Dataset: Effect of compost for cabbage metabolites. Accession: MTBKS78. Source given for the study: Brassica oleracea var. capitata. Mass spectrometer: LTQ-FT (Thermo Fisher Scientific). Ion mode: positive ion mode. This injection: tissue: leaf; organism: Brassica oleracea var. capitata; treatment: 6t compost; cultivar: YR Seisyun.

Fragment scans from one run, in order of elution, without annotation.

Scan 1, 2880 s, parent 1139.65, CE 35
1081.59 999, 1121.64 367, 1010.69 40, 1053.58 34, 1111.59 22

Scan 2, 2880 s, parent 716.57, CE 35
492.36 999, 491.33 377, 465.33 270, 466.30 229, 618.45 92, 554.51 73, 604.55 70, 575.48 49, 455.96 37, 444.85 31, 428.58 30, 636.52 25, 522.38 25, 493.38 22, 698.50 21

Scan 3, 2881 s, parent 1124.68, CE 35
1066.64 999, 1065.65 433, 1106.62 251, 1105.58 92, 995.59 74, 994.56 40, 1038.68 40, 1096.75 35, 1067.63 24

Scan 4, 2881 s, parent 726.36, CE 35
613.50 999, 596.47 407, 708.47 383, 614.42 287, 707.13 214, 627.45 178, 628.60 174, 597.44 167, 689.39 147, 631.56 137, 383.41 126, 336.54 123, 615.03 113, 574.60 92, 343.16 82, 516.29 82, 679.40 75, 291.43 72, 641.15 72, 230.22 69, 601.38 65, 297.01 62

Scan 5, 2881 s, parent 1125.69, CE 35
1066.84 999, 1067.66 853, 1107.66 288, 1106.61 229, 1066.14 212, 996.69 77, 995.71 61, 1039.67 43, 1096.67 42, 1097.68 40, 1038.71 31

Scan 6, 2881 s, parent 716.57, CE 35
492.24 999, 491.27 545, 466.32 358, 465.29 283, 575.50 118, 493.24 106, 618.42 102, 554.36 79, 536.49 59, 467.34 50, 574.86 48, 322.25 44, 573.66 42, 271.14 41, 604.53 36, 503.44 30, 267.08 30, 698.07 26, 329.39 25, 558.57 24

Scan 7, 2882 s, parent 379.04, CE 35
310.93 999, 309.91 288

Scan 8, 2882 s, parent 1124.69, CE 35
1065.65 999, 1066.64 979, 1106.65 250, 1105.64 209, 994.55 74, 995.61 62, 1096.64 37, 1038.63 35, 1037.68 34, 1095.65 32, 863.50 21, 864.47 20

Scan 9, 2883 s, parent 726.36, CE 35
613.33 999, 627.55 688, 596.49 468, 707.47 316, 609.81 248, 631.69 215, 514.27 189, 628.44 171, 591.56 165, 708.34 157, 574.42 115, 689.58 108, 469.43 105, 663.16 102, 345.01 102, 530.61 89, 484.50 87, 444.38 78, 519.54 76, 307.43 75, 552.49 75, 392.45 74

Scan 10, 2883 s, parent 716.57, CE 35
492.27 999, 491.24 488, 466.37 357, 465.26 134, 554.29 113, 575.34 112, 698.39 73, 493.33 69, 618.57 62, 604.43 56, 267.08 28, 680.56 27, 592.05 25, 467.38 24, 656.27 24, 257.32 22, 504.13 20

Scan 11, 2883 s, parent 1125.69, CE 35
1067.64 999, 1066.70 966, 1107.65 265, 1106.65 228, 1066.07 187, 995.61 71, 996.56 53, 1039.64 44, 1097.62 42, 1038.72 39, 1096.65 35, 864.57 24, 1062.93 20

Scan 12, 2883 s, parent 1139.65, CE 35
1081.56 999, 1121.63 406, 1010.62 32, 1053.60 32, 1111.63 30
